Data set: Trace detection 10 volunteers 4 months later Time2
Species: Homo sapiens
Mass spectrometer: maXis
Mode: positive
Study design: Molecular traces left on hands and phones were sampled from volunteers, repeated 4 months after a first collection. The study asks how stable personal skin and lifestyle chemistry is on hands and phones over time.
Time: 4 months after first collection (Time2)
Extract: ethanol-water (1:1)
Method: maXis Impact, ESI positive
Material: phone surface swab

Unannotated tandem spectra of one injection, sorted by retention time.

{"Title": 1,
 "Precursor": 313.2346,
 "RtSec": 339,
 "masses": [313.236, 149.058, 223.064, 296.349, 233.185, 113.100, 157.094, 145.102, 279.230, 127.117, 290.896, 147.117, 264.132, 309.192, 147.081, 285.043, 152.113, 282.060, 240.227, 247.086, 264.106, 262.130, 273.134, 149.157, 203.199, 249.215, 163.113, 211.134],
 "heights": [100, 73, 18, 18, 18, 17, 17, 17, 16, 16, 16, 15, 15, 15, 15, 15, 14, 14, 14, 14, 13, 13, 12, 12, 12, 12, 11, 11]}

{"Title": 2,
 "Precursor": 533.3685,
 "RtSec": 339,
 "masses": [533.365, 531.286, 531.366, 419.208, 445.255, 243.145, 257.102, 352.186, 419.746, 170.125, 86.034, 436.102, 530.827, 293.140, 399.698, 231.095, 525.238, 390.701, 284.935, 423.137, 321.176, 406.113, 467.106, 213.067, 354.261, 531.405, 416.275, 511.046],
 "heights": [100, 8, 6, 5, 5, 5, 5, 5, 5, 5, 4, 4, 4, 4, 4, 4, 4, 4, 4, 4, 4, 4, 4, 4, 4, 4, 4, 4]}

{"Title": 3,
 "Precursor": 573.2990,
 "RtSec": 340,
 "masses": [313.273, 555.326, 314.279, 372.823, 188.103, 165.164, 201.114, 470.264, 536.980, 173.078, 540.361, 296.075, 360.182, 415.260, 545.345, 359.257, 315.290, 483.314, 537.284, 189.120, 211.128, 213.113, 301.182, 177.938, 489.886, 503.310, 414.211, 144.072],
 "heights": [100, 39, 34, 31, 31, 29, 29, 29, 29, 29, 29, 27, 27, 27, 27, 26, 26, 25, 24, 23, 23, 23, 23, 23, 23, 23, 22, 21]}

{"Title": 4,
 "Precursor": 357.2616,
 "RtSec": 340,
 "masses": [357.261, 258.294, 315.346, 281.189, 288.920, 125.001, 185.159, 123.119, 355.228, 171.073, 325.987, 226.208, 227.116, 304.305, 181.164, 130.051, 121.100, 282.194, 282.281, 291.099, 195.142, 85.024, 155.110, 211.938, 321.183, 151.108, 321.258, 271.151],
 "heights": [100, 10, 9, 8, 8, 8, 8, 7, 7, 7, 7, 6, 6, 6, 6, 6, 6, 6, 6, 6, 6, 5, 5, 5, 5, 5, 5, 5]}

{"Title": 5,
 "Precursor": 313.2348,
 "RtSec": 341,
 "masses": [313.235, 149.061, 152.080, 273.842, 295.221, 269.185, 137.060, 311.235, 127.117, 296.295, 171.131, 199.121, 213.058, 93.075, 213.820, 231.095, 150.058, 105.032, 311.119, 207.090, 82.959, 273.964, 108.092, 297.291, 95.086, 279.229, 294.136],
 "heights": [100, 16, 12, 11, 10, 10, 9, 9, 9, 9, 8, 8, 8, 8, 8, 8, 7, 7, 7, 7, 6, 6, 6, 6, 6, 5, 2]}

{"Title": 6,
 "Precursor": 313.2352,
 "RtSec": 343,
 "masses": [313.236, 296.294, 279.230, 149.060, 226.113, 156.994, 98.986, 271.149, 277.218, 294.242, 263.075, 289.116, 249.045, 179.145, 266.274, 153.096, 249.913, 91.053, 139.116, 295.215, 189.112, 156.095, 271.260, 234.076, 105.035, 243.197, 296.212, 297.288],
 "heights": [100, 17, 16, 13, 11, 11, 10, 10, 9, 9, 8, 8, 8, 8, 8, 7, 7, 7, 7, 7, 7, 7, 7, 7, 7, 6, 6, 6]}

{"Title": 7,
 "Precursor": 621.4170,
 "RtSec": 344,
 "masses": [621.418, 619.414, 503.283, 124.077, 355.232, 355.152, 305.180, 113.058, 617.786, 325.919, 349.341, 155.114, 133.081, 338.235, 497.726, 619.087, 231.225, 250.079, 273.108, 519.294, 331.965, 393.218, 435.229, 438.282, 599.098, 619.459, 175.111, 351.267],
 "heights": [100, 16, 12, 10, 10, 10, 9, 9, 9, 8, 8, 8, 8, 8, 8, 8, 7, 7, 7, 7, 7, 7, 7, 7, 7, 7, 7, 7]}

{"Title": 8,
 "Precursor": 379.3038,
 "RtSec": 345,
 "masses": [239.145, 379.305, 344.223, 95.084, 234.877, 123.926, 311.191, 89.064, 338.319, 358.186, 132.995, 133.091, 135.075, 184.074, 348.193, 86.106, 229.064, 282.910, 339.172, 337.170, 177.107, 239.173, 358.299, 197.045, 339.209, 355.138, 264.190, 367.249],
 "heights": [100, 93, 59, 57, 57, 57, 54, 53, 51, 51, 50, 50, 50, 50, 49, 48, 48, 47, 45, 44, 43, 43, 43, 42, 42, 42, 41, 41]}

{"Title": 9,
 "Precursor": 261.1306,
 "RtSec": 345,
 "masses": [261.131, 201.100, 214.018, 221.157, 238.155, 259.293, 169.046, 203.043, 203.140, 90.975, 259.027, 222.173, 187.146],
 "heights": [100, 28, 26, 25, 25, 25, 24, 24, 24, 23, 23, 19, 16]}

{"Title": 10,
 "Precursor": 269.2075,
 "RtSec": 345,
 "masses": [269.209, 172.984, 247.067, 149.128, 237.100, 225.216, 251.981, 249.114, 124.010, 151.110, 158.962, 95.086, 203.103, 251.210, 205.076, 123.993, 116.940],
 "heights": [100, 54, 48, 43, 38, 37, 37, 35, 34, 34, 31, 31, 28, 27, 26, 19, 4]}

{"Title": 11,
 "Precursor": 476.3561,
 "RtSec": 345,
 "masses": [289.218, 405.157, 387.165, 428.178, 205.131, 334.224, 423.165, 199.134, 222.975, 429.183, 476.355, 85.097, 387.157, 221.092, 408.169, 208.786, 227.981, 318.225, 415.208, 113.060, 195.119, 201.136, 473.247, 473.966, 410.420, 377.274, 219.142, 384.187],
 "heights": [100, 95, 80, 70, 65, 61, 53, 49, 46, 44, 39, 36, 36, 36, 36, 35, 35, 35, 35, 34, 33, 33, 33, 33, 32, 31, 31, 31]}

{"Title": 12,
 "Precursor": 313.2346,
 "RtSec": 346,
 "masses": [313.234, 237.225, 295.230, 100.117, 254.213, 303.143, 133.098, 145.065, 202.165, 164.112, 269.270, 199.098, 135.117, 171.006, 207.213, 217.141, 149.062, 199.132, 97.094, 99.112, 123.079, 137.093, 167.111, 147.081, 293.222, 145.101, 272.060, 311.126],
 "heights": [100, 14, 12, 11, 10, 10, 10, 9, 9, 9, 9, 8, 8, 8, 8, 8, 8, 8, 8, 7, 7, 7, 7, 7, 6, 6, 6, 6]}
